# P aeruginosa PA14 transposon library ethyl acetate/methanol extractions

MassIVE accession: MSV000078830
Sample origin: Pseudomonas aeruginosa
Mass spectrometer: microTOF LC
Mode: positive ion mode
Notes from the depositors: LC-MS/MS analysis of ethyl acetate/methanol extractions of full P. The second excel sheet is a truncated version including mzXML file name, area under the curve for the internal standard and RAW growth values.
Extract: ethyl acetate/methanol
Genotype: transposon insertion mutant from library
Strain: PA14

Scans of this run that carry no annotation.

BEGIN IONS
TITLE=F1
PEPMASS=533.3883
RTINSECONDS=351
107.091 9
135.118 29
153.128 70
163.147 58
164.150 12
171.139 50
181.159 100
182.164 13
199.169 44
200.175 15
END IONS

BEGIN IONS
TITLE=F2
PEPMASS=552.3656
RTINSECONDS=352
169.047 25
199.173 13
211.130 53
239.158 50
339.190 13
355.717 13
357.190 81
385.218 15
409.294 100
410.297 15
END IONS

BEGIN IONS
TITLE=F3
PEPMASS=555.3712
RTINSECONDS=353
169.052 18
187.061 11
211.135 56
239.162 26
357.193 100
385.220 47
409.292 70
410.291 19
449.474 17
546.766 12
END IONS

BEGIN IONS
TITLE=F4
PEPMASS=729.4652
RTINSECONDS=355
239.164 36
315.104 77
333.118 20
363.270 18
395.240 12
437.326 100
438.329 32
531.266 23
583.380 57
719.859 14
END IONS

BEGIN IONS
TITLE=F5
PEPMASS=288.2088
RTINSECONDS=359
146.058 24
156.079 14
175.062 60
176.067 33
183.068 14
186.053 45
187.057 19
188.075 20
200.067 22
286.184 100
END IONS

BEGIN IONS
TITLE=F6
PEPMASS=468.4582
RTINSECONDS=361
67.056 7
185.179 10
311.296 57
312.305 8
328.323 13
329.321 10
368.355 100
369.352 19
370.363 8
412.374 8
END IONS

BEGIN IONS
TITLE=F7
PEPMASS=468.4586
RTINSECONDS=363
102.092 9
311.295 70
312.298 11
328.321 18
329.327 6
368.353 100
369.355 21
370.356 4
412.379 5
451.429 4
END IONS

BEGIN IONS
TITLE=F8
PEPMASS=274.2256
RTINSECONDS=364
159.069 23
169.081 16
172.074 35
180.070 24
188.078 15
214.115 17
244.170 26
258.188 100
259.194 30
272.202 81
END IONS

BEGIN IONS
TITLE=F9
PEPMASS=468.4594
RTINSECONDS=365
102.093 12
311.294 58
312.295 24
328.320 24
329.320 3
368.352 100
369.353 16
370.353 5
376.273 3
394.378 4
END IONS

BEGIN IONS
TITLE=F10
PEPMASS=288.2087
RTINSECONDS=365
146.060 20
158.057 16
159.069 12
175.061 100
186.056 40
188.068 35
191.061 15
202.076 13
211.085 19
286.189 64
END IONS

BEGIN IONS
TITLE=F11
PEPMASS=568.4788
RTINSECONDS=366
102.093 25
103.094 13
123.129 19
311.297 81
312.289 13
368.350 100
369.358 41
370.369 11
423.311 21
538.137 12
END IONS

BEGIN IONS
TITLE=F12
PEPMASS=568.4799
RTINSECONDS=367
102.093 8
123.118 11
226.950 7
311.294 41
328.313 8
368.351 100
369.357 11
370.361 6
425.226 5
450.427 6
END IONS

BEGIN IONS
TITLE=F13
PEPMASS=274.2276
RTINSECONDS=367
130.062 14
159.072 29
173.074 14
207.058 13
217.139 11
232.165 13
244.172 23
258.187 100
259.191 54
272.203 85
END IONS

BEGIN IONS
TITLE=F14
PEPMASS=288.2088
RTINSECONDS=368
133.059 21
146.062 40
159.064 18
172.078 20
175.063 48
176.072 26
186.059 60
201.093 15
258.181 17
286.180 100
END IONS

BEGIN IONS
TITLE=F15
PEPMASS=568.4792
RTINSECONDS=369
123.116 5
124.119 4
311.294 26
312.298 5
328.316 5
368.355 100
369.353 24
370.362 5
395.353 4
565.374 6
END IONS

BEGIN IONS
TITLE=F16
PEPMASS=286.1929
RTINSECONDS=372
156.063 38
157.052 45
158.059 97
159.071 39
161.063 37
162.060 35
175.063 88
186.055 100
214.087 40
248.095 34
END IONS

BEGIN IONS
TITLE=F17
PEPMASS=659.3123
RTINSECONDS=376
204.106 66
267.122 41
304.196 38
325.134 41
325.260 38
333.148 63
350.172 36
391.153 46
393.089 100
393.177 54
END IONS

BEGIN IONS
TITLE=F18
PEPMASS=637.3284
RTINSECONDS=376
147.118 10
227.044 7
239.043 9
337.025 50
338.031 11
393.086 55
394.086 11
525.179 29
581.241 100
582.247 18
END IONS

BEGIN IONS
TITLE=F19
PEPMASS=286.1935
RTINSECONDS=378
146.061 23
147.067 40
158.061 24
159.067 22
175.064 100
176.065 34
186.063 46
188.066 21
226.145 24
270.236 19
END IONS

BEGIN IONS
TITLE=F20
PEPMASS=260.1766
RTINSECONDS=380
145.045 33
147.070 77
158.060 30
159.064 51
162.059 29
172.069 29
175.068 96
176.072 100
186.058 59
189.077 31
END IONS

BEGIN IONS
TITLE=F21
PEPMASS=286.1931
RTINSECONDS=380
146.058 49
159.086 56
175.062 53
183.068 35
186.058 97
200.070 50
202.080 59
258.183 100
272.193 79
273.211 71
END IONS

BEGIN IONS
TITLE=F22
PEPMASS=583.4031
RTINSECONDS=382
159.064 20
187.057 30
239.163 61
311.298 35
357.180 23
368.348 26
382.358 27
385.221 100
414.257 36
437.328 96
END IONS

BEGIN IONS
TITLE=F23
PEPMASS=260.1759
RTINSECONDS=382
144.072 33
146.059 31
147.064 25
148.078 28
162.060 25
172.086 22
175.062 100
186.085 53
189.085 29
258.186 42
END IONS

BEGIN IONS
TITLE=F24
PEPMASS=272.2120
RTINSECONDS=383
145.061 29
159.065 53
160.062 25
172.077 100
175.067 24
184.070 75
185.078 33
186.090 48
198.095 35
270.190 39
END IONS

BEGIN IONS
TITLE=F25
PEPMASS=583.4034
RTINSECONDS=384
239.159 19
270.189 26
286.183 43
301.212 24
311.294 38
312.295 13
368.350 100
369.356 17
378.678 12
437.323 15
END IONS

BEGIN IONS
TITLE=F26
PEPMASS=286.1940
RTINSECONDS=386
133.053 20
146.061 20
147.073 22
175.067 100
186.064 82
187.062 36
188.067 36
199.102 24
214.089 28
284.303 22
END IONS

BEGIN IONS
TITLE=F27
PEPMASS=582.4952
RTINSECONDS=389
298.217 16
301.199 15
311.296 56
312.297 22
327.227 45
328.234 16
328.326 12
368.357 100
369.355 49
394.366 21
END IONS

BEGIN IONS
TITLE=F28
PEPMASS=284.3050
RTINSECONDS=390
69.070 31
114.091 21
175.059 37
184.076 27
186.058 100
188.076 21
214.214 21
226.103 68
227.109 35
282.157 56
END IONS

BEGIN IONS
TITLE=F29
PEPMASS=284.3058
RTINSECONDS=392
92.049 14
105.072 17
120.058 31
175.061 18
177.166 14
186.051 30
187.057 15
198.097 18
226.097 100
282.169 20
END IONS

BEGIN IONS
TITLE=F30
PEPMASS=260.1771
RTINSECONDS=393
93.057 22
104.055 25
147.072 28
148.075 25
158.069 24
159.069 65
175.065 25
176.072 24
186.093 32
188.070 100
END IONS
